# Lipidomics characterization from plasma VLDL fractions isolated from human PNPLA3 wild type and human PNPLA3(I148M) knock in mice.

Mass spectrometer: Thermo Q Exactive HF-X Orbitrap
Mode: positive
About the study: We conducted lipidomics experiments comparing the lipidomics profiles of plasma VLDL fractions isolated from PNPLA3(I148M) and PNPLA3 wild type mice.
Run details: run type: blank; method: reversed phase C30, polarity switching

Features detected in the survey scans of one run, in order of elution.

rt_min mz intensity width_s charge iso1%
8.29 744.2242 1.3e5 5 - -
8.30 1453.5213 3.5e5 23 - -
8.30 1453.8555 2.7e5 32 - -
8.32 730.6539 4.9e5 56 - -
8.33 404.3313 2.0e5 106 - -
8.35 1090.6442 2.0e5 10 - -
8.35 419.3152 1.7e5 103 - -
8.35 510.4029 1.3e5 49 - -
8.35 311.2557 1.2e5 82 - -
8.38 731.6599 2.0e5 63 - -
8.39 1454.1897 2.1e5 20 - -
8.41 751.6330 2.7e5 47 1 57
8.43 709.6820 2.7e5 55 - -
8.43 1454.5235 1.4e5 13 - -
8.46 293.1723 1.4e5 45 - -
8.46 248.1352 1.2e5 11 - -
8.49 710.6852 1.7e5 49 - -
8.51 288.9218 1.2e5 42 - -
8.54 260.1353 1.3e5 38 - -
8.55 503.1079 2.0e5 7 - -
8.55 1459.1833 1.3e5 11 - -
8.55 313.1618 1.2e5 73 - -
8.57 675.6770 1.8e5 18 - -
8.57 202.0161 1.7e5 112 - -
8.57 542.4266 1.6e5 71 - -
8.57 255.1449 1.4e5 53 - -
8.57 512.3011 1.3e5 14 - -
8.57 231.1350 1.2e5 12 - -
8.57 215.1754 1.2e5 31 - -
8.58 341.1086 3.7e5 7 - -
8.58 489.1465 1.9e5 6 - -
8.58 224.8896 1.6e5 16 - -
8.58 223.0638 1.5e5 5 - -
8.58 452.3580 1.5e5 82 - -
8.58 214.1801 1.5e5 130 - -
8.58 230.1751 1.4e5 87 - -
8.58 429.3186 1.2e5 23 - -
8.60 741.1954 3.9e5 7 1 68
8.60 355.0697 3.0e5 8 - -
8.60 429.0887 2.9e5 7 - -
8.60 380.9470 1.4e5 83 - -
8.60 276.1666 1.3e5 12 - -
8.60 211.0967 1.3e5 14 - -
8.61 818.2540 1.8e5 6 - -
8.61 231.1591 1.3e5 112 - -
8.61 752.6356 1.3e5 22 - -
8.63 248.0453 1.3e5 129 - -
8.65 266.1385 1.4e5 21 - -
8.67 270.1559 1.2e5 9 - -
8.68 674.1797 1.7e5 6 - -
8.68 466.3770 1.2e5 12 - -
8.70 675.1801 1.4e5 4 - -
8.73 686.1800 2.1e5 5 1 61
8.79 475.4624 1.3e5 46 - -
8.99 654.2111 1.3e5 6 - -
9.01 672.1673 1.8e5 9 1 60
9.01 400.3213 1.2e5 17 - -
9.10 704.2095 3.4e5 6 1 62
9.10 228.2321 1.3e5 100 - -
9.10 398.3627 1.3e5 22 - -
9.31 297.1218 1.4e5 67 - -
9.31 564.5361 1.3e5 21 - -
9.38 260.1353 1.3e5 29 - -
9.39 667.6066 1.3e5 66 - -
9.39 448.3998 1.3e5 17 - -
9.42 447.3451 1.6e5 93 - -
9.42 836.2360 1.4e5 10 - -
9.44 291.2534 1.2e5 22 - -
9.46 415.1273 1.7e5 15 - -
9.46 513.5075 1.4e5 51 - -
9.46 313.1616 1.2e5 5 - -
9.47 516.4258 2.2e5 9 - -
9.47 323.1825 1.4e5 20 - -
9.54 512.5040 3.3e5 59 - -
9.56 337.2344 1.2e5 19 - -
9.62 224.1500 1.5e5 106 - -
9.65 467.5382 3.2e5 5 - -
9.68 267.1570 1.7e5 290 - -
9.69 272.1548 1.4e5 157 - -
9.74 211.0967 1.4e5 69 - -
9.74 281.1220 1.3e5 118 - -
9.78 509.4680 1.3e5 20 - -
9.78 212.1757 1.3e5 22 - -
9.79 816.2147 2.3e5 7 - -
9.79 546.4884 1.7e5 86 - -
9.81 817.2141 2.1e5 5 - -
9.81 446.1203 1.5e5 4 - -
9.81 338.2172 1.3e5 18 - -
9.81 540.4108 1.3e5 48 - -
9.81 685.2041 1.2e5 29 - -
9.82 371.1010 3.8e5 9 1 39
9.82 892.2716 3.2e5 7 1 61
9.82 355.0695 2.7e5 8 - -
9.82 341.1089 2.7e5 6 - -
9.82 429.0890 1.6e5 5 - -
9.82 212.8082 1.6e5 4 - -
9.84 415.1274 4.1e5 7 1 33
9.84 815.2147 3.8e5 6 - -
9.84 445.1198 3.0e5 8 - -
9.84 212.5580 2.1e5 6 - -
